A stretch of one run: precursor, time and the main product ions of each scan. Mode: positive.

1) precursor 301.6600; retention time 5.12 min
<peaks>
131.085 | 61%
144.083 | 51%
158.056 | 43%
159.061 | 100%
160.082 | 48%
169.076 | 34%
170.064 | 40%
172.100 | 39%
173.078 | 70%
174.056 | 61%
175.060 | 64%
186.066 | 24%
187.051 | 36%
200.069 | 99%
201.169 | 40%
202.083 | 55%
212.081 | 40%
219.062 | 34%
223.109 | 31%
234.026 | 58%
239.065 | 54%
245.095 | 36%
272.000 | 28%
284.181 | 40%
299.220 | 72%
299.964 | 34%
</peaks>

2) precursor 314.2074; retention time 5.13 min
<peaks>
104.051 | 5%
111.011 | 5%
120.045 | 6%
144.080 | 4%
146.060 | 12%
147.073 | 6%
159.056 | 5%
171.004 | 5%
171.069 | 5%
172.039 | 4%
174.050 | 5%
175.063 | 34%
176.065 | 6%
177.008 | 5%
179.023 | 4%
184.073 | 5%
186.056 | 15%
188.071 | 17%
189.069 | 4%
199.059 | 6%
202.083 | 9%
203.088 | 5%
204.032 | 6%
209.087 | 6%
214.090 | 6%
221.101 | 6%
223.109 | 4%
225.122 | 5%
226.089 | 6%
227.101 | 13%
228.097 | 7%
245.108 | 40%
263.114 | 12%
305.131 | 8%
312.200 | 5%
314.211 | 100%
</peaks>

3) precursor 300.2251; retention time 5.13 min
<peaks>
94.026 | 7%
137.041 | 6%
142.078 | 5%
159.064 | 27%
161.075 | 7%
168.075 | 6%
172.078 | 19%
173.086 | 11%
174.057 | 7%
175.065 | 16%
184.075 | 9%
185.078 | 6%
187.065 | 6%
188.077 | 5%
189.044 | 6%
199.104 | 10%
205.075 | 7%
208.053 | 5%
217.085 | 9%
232.945 | 5%
241.070 | 6%
263.117 | 5%
298.216 | 49%
298.347 | 6%
300.229 | 100%
</peaks>

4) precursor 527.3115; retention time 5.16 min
<peaks>
140.994 | 4%
158.987 | 4%
169.047 | 4%
176.999 | 5%
178.010 | 5%
183.097 | 5%
187.055 | 11%
191.012 | 5%
205.094 | 5%
211.128 | 57%
212.129 | 5%
237.108 | 5%
240.991 | 4%
245.103 | 15%
263.035 | 4%
263.109 | 12%
264.111 | 4%
271.118 | 3%
273.949 | 4%
281.127 | 5%
287.118 | 5%
313.118 | 4%
338.145 | 5%
349.086 | 5%
356.148 | 4%
357.188 | 67%
358.192 | 14%
359.186 | 4%
381.110 | 4%
381.261 | 100%
382.265 | 20%
383.284 | 4%
391.147 | 4%
409.184 | 4%
415.235 | 4%
438.162 | 5%
</peaks>

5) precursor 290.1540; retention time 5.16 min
<peaks>
147.068 | 7%
148.066 | 2%
171.029 | 3%
175.062 | 47%
176.066 | 5%
185.052 | 2%
187.062 | 2%
188.071 | 13%
209.095 | 3%
227.097 | 2%
240.141 | 3%
245.105 | 7%
257.175 | 2%
263.117 | 2%
265.117 | 2%
276.116 | 2%
287.175 | 3%
288.197 | 100%
</peaks>

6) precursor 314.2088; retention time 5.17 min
<peaks>
118.063 | 13%
129.033 | 16%
135.048 | 13%
146.059 | 38%
147.068 | 15%
158.056 | 15%
159.064 | 26%
162.056 | 12%
163.031 | 14%
172.073 | 12%
173.078 | 30%
174.056 | 21%
175.060 | 66%
176.065 | 32%
182.985 | 15%
185.039 | 15%
186.065 | 38%
188.070 | 83%
189.072 | 15%
198.084 | 18%
200.099 | 16%
203.023 | 16%
209.085 | 51%
210.099 | 19%
215.099 | 14%
221.037 | 12%
227.091 | 38%
231.081 | 27%
244.158 | 14%
245.104 | 100%
246.114 | 13%
247.115 | 13%
263.119 | 57%
277.091 | 13%
297.342 | 14%
312.223 | 27%
</peaks>

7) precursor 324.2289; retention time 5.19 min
<peaks>
81.075 | 1%
144.037 | 1%
145.045 | 1%
146.050 | 1%
156.069 | 1%
159.066 | 17%
160.073 | 8%
168.077 | 3%
170.064 | 1%
172.074 | 47%
173.081 | 7%
174.080 | 1%
182.093 | 2%
183.066 | 5%
184.077 | 24%
185.082 | 11%
186.091 | 11%
197.072 | 1%
198.091 | 37%
199.097 | 12%
200.101 | 4%
208.108 | 1%
210.092 | 2%
212.105 | 2%
214.120 | 2%
224.109 | 3%
225.115 | 1%
226.118 | 3%
238.122 | 2%
256.167 | 2%
324.233 | 100%
</peaks>

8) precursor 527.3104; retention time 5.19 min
<peaks>
137.138 | 5%
169.045 | 8%
172.157 | 4%
187.058 | 8%
203.027 | 5%
204.948 | 8%
211.133 | 65%
212.130 | 8%
241.070 | 4%
245.035 | 5%
245.105 | 5%
263.117 | 6%
267.030 | 5%
269.242 | 6%
271.223 | 4%
313.132 | 4%
317.127 | 6%
317.285 | 6%
329.174 | 5%
335.116 | 7%
357.190 | 41%
358.194 | 6%
381.255 | 66%
382.269 | 20%
383.260 | 3%
398.234 | 5%
405.684 | 5%
415.214 | 6%
439.217 | 4%
465.391 | 7%
527.317 | 100%
</peaks>

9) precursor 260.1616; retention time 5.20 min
<peaks>
105.062 | 3%
118.070 | 4%
133.056 | 4%
146.066 | 4%
146.930 | 3%
147.066 | 8%
157.088 | 5%
159.059 | 5%
175.063 | 41%
176.066 | 10%
186.050 | 4%
187.069 | 3%
188.069 | 3%
189.073 | 6%
190.088 | 3%
191.056 | 2%
192.089 | 4%
202.092 | 3%
249.052 | 4%
260.165 | 100%
</peaks>

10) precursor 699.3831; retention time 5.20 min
<peaks>
85.028 | 17%
129.057 | 9%
130.058 | 8%
147.059 | 9%
153.127 | 9%
169.043 | 16%
171.129 | 13%
185.017 | 8%
197.080 | 9%
203.018 | 17%
211.132 | 21%
224.033 | 9%
245.032 | 14%
246.034 | 10%
247.025 | 9%
293.126 | 11%
299.997 | 9%
315.105 | 70%
331.161 | 8%
333.109 | 10%
333.974 | 9%
342.189 | 12%
357.178 | 21%
391.166 | 16%
407.274 | 100%
408.281 | 21%
409.174 | 18%
409.291 | 46%
410.306 | 8%
503.248 | 35%
504.242 | 9%
537.231 | 15%
538.221 | 16%
553.333 | 44%
554.342 | 13%
570.377 | 10%
</peaks>

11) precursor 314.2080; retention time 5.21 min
<peaks>
82.980 | 11%
97.979 | 12%
116.050 | 11%
116.985 | 14%
124.991 | 13%
129.057 | 21%
146.060 | 25%
147.059 | 20%
148.074 | 12%
153.008 | 11%
156.075 | 14%
158.088 | 16%
160.074 | 13%
167.049 | 11%
172.068 | 13%
175.063 | 100%
176.076 | 12%
179.032 | 12%
186.050 | 27%
187.060 | 14%
188.071 | 73%
189.071 | 24%
198.098 | 17%
201.115 | 13%
213.075 | 13%
217.038 | 12%
227.094 | 11%
231.046 | 12%
245.109 | 90%
246.112 | 26%
260.056 | 11%
261.023 | 12%
263.119 | 22%
272.211 | 12%
287.792 | 14%
312.234 | 32%
</peaks>

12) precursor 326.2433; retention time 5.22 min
<peaks>
70.993 | 1%
109.105 | 2%
138.065 | 2%
146.023 | 2%
158.056 | 2%
159.068 | 16%
160.074 | 5%
161.071 | 2%
165.181 | 1%
168.077 | 2%
172.075 | 63%
173.082 | 12%
174.085 | 2%
183.064 | 3%
184.079 | 13%
185.081 | 7%
186.090 | 4%
187.095 | 3%
188.099 | 2%
198.094 | 14%
199.091 | 2%
200.106 | 6%
201.095 | 2%
210.092 | 2%
214.123 | 4%
226.123 | 2%
228.916 | 2%
238.130 | 3%
240.961 | 2%
251.097 | 1%
255.155 | 3%
296.210 | 2%
307.227 | 2%
310.307 | 2%
324.234 | 36%
326.248 | 100%
</peaks>

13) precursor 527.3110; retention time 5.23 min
<peaks>
116.988 | 7%
138.987 | 7%
187.063 | 8%
203.045 | 6%
211.051 | 6%
211.130 | 60%
212.135 | 5%
221.097 | 7%
231.091 | 4%
245.025 | 6%
263.139 | 7%
281.127 | 7%
287.121 | 5%
297.155 | 14%
301.135 | 5%
305.131 | 5%
313.133 | 6%
314.103 | 4%
335.140 | 6%
342.295 | 6%
357.190 | 91%
358.188 | 21%
363.402 | 7%
367.240 | 5%
380.252 | 7%
381.259 | 66%
382.264 | 15%
383.266 | 6%
391.243 | 5%
401.267 | 5%
403.172 | 8%
415.240 | 6%
451.186 | 5%
507.313 | 5%
510.822 | 5%
527.317 | 100%
</peaks>

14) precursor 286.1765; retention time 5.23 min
<peaks>
71.052 | 3%
123.004 | 4%
125.076 | 6%
132.043 | 6%
133.048 | 3%
143.067 | 3%
144.083 | 5%
146.060 | 10%
158.064 | 5%
162.064 | 4%
172.076 | 9%
173.178 | 4%
174.054 | 5%
175.061 | 61%
176.065 | 10%
184.072 | 6%
186.056 | 100%
187.054 | 7%
188.070 | 43%
189.078 | 12%
197.829 | 5%
198.102 | 6%
199.104 | 4%
200.073 | 18%
201.078 | 4%
202.088 | 7%
203.081 | 5%
212.090 | 5%
225.122 | 4%
229.128 | 4%
230.200 | 5%
241.100 | 6%
247.135 | 7%
268.166 | 5%
284.195 | 4%
284.333 | 31%
</peaks>

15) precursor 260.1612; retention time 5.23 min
<peaks>
103.053 | 4%
105.055 | 4%
128.045 | 3%
130.065 | 5%
146.061 | 5%
147.067 | 13%
162.056 | 3%
174.060 | 3%
175.061 | 58%
176.063 | 7%
186.056 | 9%
188.066 | 15%
203.063 | 4%
258.150 | 12%
260.164 | 100%
</peaks>

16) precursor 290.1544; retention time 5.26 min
<peaks>
92.046 | 3%
98.978 | 3%
120.044 | 2%
130.065 | 3%
132.087 | 3%
146.059 | 3%
147.065 | 14%
148.066 | 4%
153.127 | 3%
162.056 | 5%
171.021 | 3%
175.063 | 36%
176.067 | 8%
188.073 | 4%
189.069 | 2%
189.139 | 3%
197.014 | 3%
209.088 | 2%
221.105 | 4%
227.108 | 4%
228.148 | 2%
245.105 | 9%
263.115 | 5%
265.117 | 2%
270.258 | 3%
287.185 | 3%
288.197 | 100%
</peaks>

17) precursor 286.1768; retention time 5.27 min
<peaks>
128.045 | 3%
129.064 | 3%
131.012 | 3%
132.046 | 3%
133.056 | 3%
145.049 | 5%
146.060 | 6%
147.067 | 6%
160.034 | 3%
162.056 | 3%
165.080 | 3%
167.142 | 4%
168.083 | 3%
172.073 | 3%
174.053 | 14%
175.063 | 53%
176.068 | 14%
177.072 | 3%
186.055 | 55%
187.060 | 7%
188.071 | 23%
189.079 | 3%
190.071 | 2%
195.113 | 4%
199.065 | 3%
200.070 | 5%
201.079 | 6%
202.082 | 5%
205.085 | 3%
214.090 | 2%
228.107 | 2%
230.113 | 2%
249.143 | 2%
284.199 | 2%
284.330 | 30%
286.179 | 100%
</peaks>

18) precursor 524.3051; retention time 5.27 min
<peaks>
85.027 | 10%
111.084 | 7%
129.056 | 15%
135.120 | 8%
153.125 | 24%
154.130 | 10%
169.041 | 9%
171.142 | 19%
177.025 | 9%
182.994 | 7%
185.018 | 7%
201.010 | 7%
203.021 | 12%
205.094 | 8%
207.006 | 8%
209.083 | 15%
211.131 | 50%
245.109 | 24%
263.044 | 12%
263.118 | 11%
269.104 | 8%
281.132 | 7%
285.127 | 8%
287.107 | 9%
305.125 | 11%
313.130 | 7%
331.147 | 10%
357.191 | 62%
358.193 | 7%
381.259 | 100%
382.265 | 10%
391.165 | 8%
409.172 | 13%
415.236 | 14%
416.245 | 10%
433.258 | 9%
</peaks>

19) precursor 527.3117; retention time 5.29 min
<peaks>
85.027 | 5%
158.997 | 7%
169.046 | 11%
183.000 | 4%
185.013 | 5%
187.057 | 6%
189.009 | 7%
191.027 | 4%
193.121 | 3%
203.022 | 7%
209.081 | 6%
211.131 | 50%
212.136 | 4%
221.105 | 3%
227.100 | 3%
245.039 | 7%
245.106 | 6%
263.047 | 12%
263.116 | 3%
287.114 | 10%
290.143 | 3%
305.129 | 7%
317.130 | 5%
323.141 | 3%
357.190 | 59%
358.190 | 12%
359.194 | 3%
373.157 | 4%
381.260 | 81%
382.265 | 10%
391.150 | 4%
397.221 | 4%
409.172 | 3%
415.232 | 8%
433.252 | 4%
527.317 | 100%
</peaks>

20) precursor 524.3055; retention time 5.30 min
<peaks>
85.027 | 7%
135.118 | 10%
153.123 | 12%
158.995 | 8%
169.043 | 11%
171.139 | 11%
173.011 | 8%
177.012 | 11%
187.059 | 16%
191.021 | 12%
203.020 | 11%
203.093 | 9%
209.076 | 11%
211.130 | 53%
221.105 | 9%
227.097 | 7%
229.147 | 8%
245.032 | 10%
245.108 | 17%
263.047 | 18%
263.117 | 33%
269.112 | 7%
281.123 | 11%
287.116 | 15%
299.120 | 11%
305.132 | 25%
317.124 | 6%
323.141 | 9%
331.143 | 9%
357.189 | 100%
373.214 | 12%
381.256 | 64%
391.157 | 12%
409.162 | 18%
415.232 | 21%
433.245 | 10%
</peaks>

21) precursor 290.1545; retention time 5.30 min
<peaks>
85.036 | 3%
146.056 | 2%
147.068 | 6%
151.052 | 2%
153.017 | 3%
159.062 | 4%
167.008 | 3%
169.051 | 2%
171.035 | 4%
174.060 | 3%
175.062 | 28%
176.068 | 3%
186.059 | 3%
187.047 | 3%
188.073 | 15%
189.067 | 10%
190.080 | 3%
197.086 | 4%
200.086 | 4%
203.054 | 5%
204.109 | 3%
209.089 | 6%
221.096 | 3%
225.151 | 4%
227.090 | 8%
227.183 | 3%
230.123 | 3%
242.756 | 3%
245.103 | 26%
247.205 | 3%
249.173 | 3%
260.148 | 5%
261.167 | 4%
263.127 | 6%
287.160 | 5%
288.197 | 100%
</peaks>

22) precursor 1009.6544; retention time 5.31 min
<peaks>
129.054 | 3%
135.118 | 6%
153.055 | 4%
153.126 | 58%
154.131 | 4%
171.138 | 100%
172.142 | 8%
189.149 | 32%
239.093 | 9%
257.104 | 3%
275.113 | 5%
293.124 | 10%
323.263 | 4%
324.264 | 2%
341.267 | 13%
359.277 | 12%
360.283 | 4%
</peaks>

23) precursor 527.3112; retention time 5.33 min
<peaks>
90.973 | 5%
135.078 | 5%
147.083 | 5%
153.127 | 4%
161.011 | 4%
161.132 | 5%
169.046 | 17%
170.055 | 5%
179.228 | 6%
185.164 | 5%
187.058 | 17%
191.021 | 6%
203.018 | 9%
205.030 | 6%
211.132 | 49%
218.996 | 5%
238.071 | 4%
253.143 | 8%
260.138 | 4%
261.177 | 4%
263.044 | 10%
271.149 | 5%
272.137 | 5%
287.187 | 5%
305.122 | 11%
313.132 | 8%
324.169 | 4%
331.161 | 5%
357.187 | 95%
358.198 | 12%
373.225 | 7%
381.261 | 100%
382.260 | 13%
383.278 | 5%
386.217 | 5%
474.955 | 5%
</peaks>

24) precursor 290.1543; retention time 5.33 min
<peaks>
85.030 | 4%
119.070 | 3%
121.102 | 4%
130.065 | 2%
146.060 | 4%
147.068 | 14%
159.059 | 3%
161.035 | 3%
175.063 | 37%
176.064 | 11%
185.050 | 4%
186.085 | 11%
187.069 | 3%
188.069 | 7%
189.068 | 3%
203.134 | 4%
207.061 | 3%
209.084 | 3%
211.014 | 2%
215.099 | 3%
223.156 | 2%
227.034 | 3%
245.111 | 7%
254.880 | 4%
263.123 | 4%
286.185 | 4%
287.191 | 3%
288.195 | 100%
</peaks>

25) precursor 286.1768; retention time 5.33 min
<peaks>
96.039 | 5%
111.117 | 6%
145.057 | 3%
147.071 | 12%
148.066 | 3%
155.018 | 4%
161.051 | 4%
162.048 | 4%
167.076 | 4%
169.026 | 5%
170.055 | 6%
171.071 | 6%
174.055 | 23%
175.062 | 99%
175.983 | 3%
176.059 | 4%
183.063 | 4%
184.073 | 3%
186.054 | 85%
187.059 | 21%
188.069 | 28%
189.076 | 8%
198.089 | 4%
199.060 | 6%
200.072 | 9%
201.073 | 4%
209.084 | 6%
212.025 | 3%
214.088 | 5%
229.127 | 13%
231.130 | 4%
241.120 | 3%
271.202 | 4%
272.137 | 5%
284.329 | 8%
286.179 | 100%
</peaks>

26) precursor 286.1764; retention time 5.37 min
<peaks>
103.053 | 10%
129.064 | 7%
139.838 | 7%
144.083 | 7%
146.058 | 31%
147.069 | 5%
148.077 | 9%
159.067 | 7%
172.073 | 8%
174.055 | 31%
175.061 | 100%
175.991 | 9%
176.068 | 31%
184.103 | 8%
186.056 | 99%
188.071 | 28%
188.167 | 8%
189.078 | 10%
196.076 | 10%
198.092 | 8%
200.072 | 21%
201.081 | 17%
202.088 | 28%
259.788 | 8%
284.179 | 7%
284.335 | 26%
</peaks>

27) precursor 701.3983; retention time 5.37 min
<peaks>
129.054 | 10%
153.127 | 9%
177.008 | 9%
182.985 | 8%
185.008 | 9%
211.128 | 23%
212.132 | 8%
219.011 | 10%
227.097 | 10%
231.130 | 8%
239.163 | 31%
253.093 | 10%
263.045 | 8%
313.900 | 13%
315.107 | 64%
316.100 | 10%
316.208 | 12%
333.138 | 17%
357.183 | 20%
359.186 | 8%
371.122 | 9%
391.168 | 9%
409.152 | 9%
409.290 | 100%
410.293 | 17%
411.296 | 9%
432.722 | 10%
503.239 | 41%
531.279 | 36%
555.346 | 33%
556.353 | 8%
565.259 | 10%
571.321 | 8%
572.343 | 8%
590.323 | 8%
618.624 | 10%
</peaks>

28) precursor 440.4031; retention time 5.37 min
<peaks>
85.026 | 6%
102.084 | 8%
123.117 | 7%
128.110 | 9%
146.118 | 5%
184.168 | 4%
194.962 | 5%
206.172 | 8%
238.081 | 9%
245.105 | 5%
251.109 | 6%
267.155 | 5%
283.262 | 66%
284.269 | 12%
293.137 | 8%
300.285 | 16%
301.297 | 6%
302.021 | 8%
306.134 | 6%
310.106 | 6%
311.285 | 7%
325.076 | 8%
326.203 | 4%
340.317 | 100%
341.117 | 6%
341.324 | 19%
342.331 | 4%
366.332 | 11%
371.122 | 8%
384.335 | 5%
440.406 | 15%
</peaks>

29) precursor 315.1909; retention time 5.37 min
<peaks>
126.012 | 7%
146.056 | 6%
147.067 | 7%
153.119 | 5%
158.995 | 9%
159.063 | 10%
160.070 | 8%
162.040 | 7%
163.112 | 7%
167.035 | 9%
170.097 | 27%
174.056 | 12%
175.062 | 100%
176.061 | 11%
186.050 | 7%
188.070 | 24%
189.070 | 6%
193.097 | 8%
196.070 | 8%
202.083 | 6%
207.107 | 7%
209.084 | 8%
212.062 | 6%
214.025 | 6%
214.093 | 12%
216.096 | 9%
225.046 | 8%
230.123 | 6%
245.102 | 10%
260.056 | 11%
269.117 | 9%
269.222 | 8%
272.211 | 6%
296.343 | 6%
312.203 | 8%
313.200 | 11%
</peaks>

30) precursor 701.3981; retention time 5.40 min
<peaks>
85.028 | 10%
129.060 | 5%
147.066 | 6%
167.002 | 5%
169.048 | 7%
173.010 | 8%
181.161 | 9%
185.008 | 9%
187.060 | 5%
191.021 | 5%
203.027 | 5%
211.130 | 15%
245.037 | 10%
263.044 | 8%
273.139 | 10%
305.125 | 5%
313.245 | 4%
315.103 | 52%
316.116 | 7%
333.117 | 20%
357.177 | 8%
409.292 | 52%
410.297 | 17%
416.164 | 4%
444.268 | 5%
459.196 | 4%
459.716 | 4%
503.249 | 23%
504.250 | 7%
531.276 | 11%
537.224 | 6%
539.227 | 5%
555.345 | 31%
556.353 | 5%
571.316 | 7%
701.409 | 100%
</peaks>

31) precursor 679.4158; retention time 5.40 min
<peaks>
85.026 | 6%
97.066 | 3%
101.057 | 3%
107.086 | 5%
109.100 | 4%
111.046 | 8%
111.113 | 5%
117.054 | 4%
125.102 | 3%
129.054 | 9%
135.116 | 17%
137.056 | 3%
147.064 | 7%
153.055 | 6%
153.127 | 100%
154.130 | 6%
163.057 | 3%
163.148 | 49%
164.155 | 8%
171.064 | 5%
171.139 | 70%
172.141 | 10%
181.159 | 71%
182.160 | 8%
183.068 | 4%
189.150 | 8%
199.170 | 65%
200.175 | 11%
201.077 | 5%
213.078 | 3%
217.181 | 7%
218.182 | 4%
239.091 | 18%
257.099 | 6%
275.116 | 9%
293.123 | 13%
</peaks>

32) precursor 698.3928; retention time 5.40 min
<peaks>
85.023 | 17%
100.040 | 10%
111.044 | 27%
129.057 | 16%
147.065 | 15%
158.056 | 10%
171.138 | 24%
177.014 | 14%
181.162 | 19%
191.021 | 10%
200.176 | 10%
211.128 | 21%
229.099 | 10%
231.139 | 10%
239.090 | 17%
239.171 | 10%
245.031 | 34%
263.048 | 32%
275.113 | 14%
293.115 | 14%
300.119 | 16%
315.106 | 100%
317.133 | 11%
329.123 | 14%
333.110 | 16%
391.096 | 14%
409.180 | 30%
409.288 | 86%
411.185 | 9%
415.159 | 14%
503.248 | 44%
519.198 | 13%
537.223 | 21%
538.222 | 11%
589.321 | 12%
590.329 | 14%
</peaks>

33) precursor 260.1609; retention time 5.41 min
<peaks>
144.076 | 12%
146.062 | 29%
147.071 | 28%
148.074 | 10%
158.056 | 12%
162.040 | 10%
175.065 | 100%
176.072 | 19%
186.052 | 30%
187.069 | 6%
188.067 | 18%
189.085 | 14%
200.113 | 11%
258.177 | 11%
</peaks>

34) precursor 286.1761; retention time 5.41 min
<peaks>
132.080 | 9%
146.066 | 10%
147.068 | 17%
159.066 | 9%
173.078 | 9%
174.053 | 30%
175.060 | 75%
184.073 | 8%
186.056 | 100%
187.062 | 14%
188.067 | 28%
189.079 | 7%
200.095 | 9%
202.087 | 20%
214.091 | 16%
240.141 | 10%
284.163 | 9%
</peaks>

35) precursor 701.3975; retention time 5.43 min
<peaks>
85.024 | 15%
95.048 | 7%
102.091 | 7%
129.050 | 7%
147.067 | 7%
169.043 | 6%
211.123 | 15%
215.061 | 6%
221.029 | 5%
230.142 | 6%
307.149 | 6%
309.163 | 6%
315.107 | 50%
315.211 | 10%
316.101 | 11%
333.117 | 6%
342.956 | 6%
357.198 | 6%
372.093 | 6%
385.178 | 6%
391.092 | 8%
409.289 | 62%
410.298 | 22%
425.213 | 7%
435.231 | 6%
439.177 | 6%
496.390 | 6%
503.246 | 27%
504.245 | 12%
531.278 | 9%
555.350 | 39%
556.351 | 9%
569.358 | 6%
641.308 | 5%
659.089 | 6%
701.407 | 100%
</peaks>

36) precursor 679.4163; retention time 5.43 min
<peaks>
69.067 | 9%
71.046 | 10%
83.050 | 9%
85.030 | 26%
93.064 | 25%
113.062 | 8%
121.099 | 9%
129.064 | 14%
135.116 | 20%
136.117 | 9%
143.098 | 10%
153.053 | 12%
153.128 | 100%
154.138 | 10%
159.067 | 8%
163.055 | 8%
163.146 | 77%
165.047 | 9%
171.068 | 13%
171.138 | 82%
172.141 | 14%
181.158 | 91%
182.161 | 19%
189.149 | 13%
199.171 | 59%
200.180 | 15%
217.173 | 8%
239.092 | 14%
240.062 | 8%
245.065 | 10%
257.106 | 18%
263.045 | 7%
281.180 | 8%
293.119 | 11%
374.026 | 8%
391.269 | 8%
</peaks>

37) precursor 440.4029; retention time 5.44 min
<peaks>
85.054 | 11%
102.091 | 12%
140.978 | 12%
153.001 | 8%
171.038 | 11%
184.177 | 10%
211.144 | 11%
253.174 | 12%
276.995 | 13%
277.208 | 9%
282.282 | 9%
282.909 | 5%
283.264 | 100%
300.287 | 11%
301.290 | 9%
314.092 | 10%
340.321 | 93%
341.318 | 33%
342.326 | 10%
384.357 | 13%
433.186 | 10%
</peaks>

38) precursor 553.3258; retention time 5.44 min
<peaks>
159.003 | 9%
211.133 | 47%
221.104 | 10%
222.120 | 13%
225.036 | 9%
237.147 | 8%
263.045 | 9%
280.155 | 8%
286.153 | 5%
288.117 | 13%
295.159 | 14%
298.350 | 20%
323.148 | 11%
329.099 | 11%
357.192 | 46%
358.185 | 15%
373.163 | 9%
400.234 | 11%
407.275 | 58%
408.275 | 13%
415.254 | 9%
452.311 | 10%
458.159 | 10%
550.610 | 28%
551.366 | 12%
551.625 | 10%
553.331 | 100%
</peaks>

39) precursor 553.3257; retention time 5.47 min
<peaks>
85.024 | 17%
129.050 | 15%
137.093 | 19%
161.019 | 18%
169.043 | 41%
186.024 | 15%
187.060 | 23%
191.012 | 20%
211.130 | 80%
212.136 | 15%
288.203 | 14%
339.177 | 15%
349.152 | 20%
357.184 | 66%
375.210 | 14%
381.235 | 18%
385.194 | 8%
397.192 | 14%
399.252 | 14%
407.275 | 100%
408.285 | 33%
409.303 | 26%
417.113 | 12%
424.238 | 11%
451.186 | 16%
452.866 | 21%
471.225 | 16%
474.191 | 18%
497.583 | 15%
513.260 | 12%
550.626 | 17%
551.367 | 25%
551.642 | 14%
</peaks>

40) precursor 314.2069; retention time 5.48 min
<peaks>
84.954 | 5%
128.052 | 5%
132.079 | 4%
146.059 | 11%
147.059 | 5%
174.961 | 5%
175.059 | 16%
176.067 | 4%
186.057 | 6%
188.067 | 9%
193.070 | 5%
199.104 | 3%
202.083 | 6%
214.072 | 3%
256.266 | 4%
262.869 | 4%
296.325 | 6%
297.331 | 5%
311.139 | 5%
312.197 | 8%
312.365 | 100%
314.212 | 37%
</peaks>

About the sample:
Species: Pseudomonas aeruginosa
Mass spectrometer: microTOF LC
Genotype: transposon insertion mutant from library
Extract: ethyl acetate/methanol
Strain: PA14
Data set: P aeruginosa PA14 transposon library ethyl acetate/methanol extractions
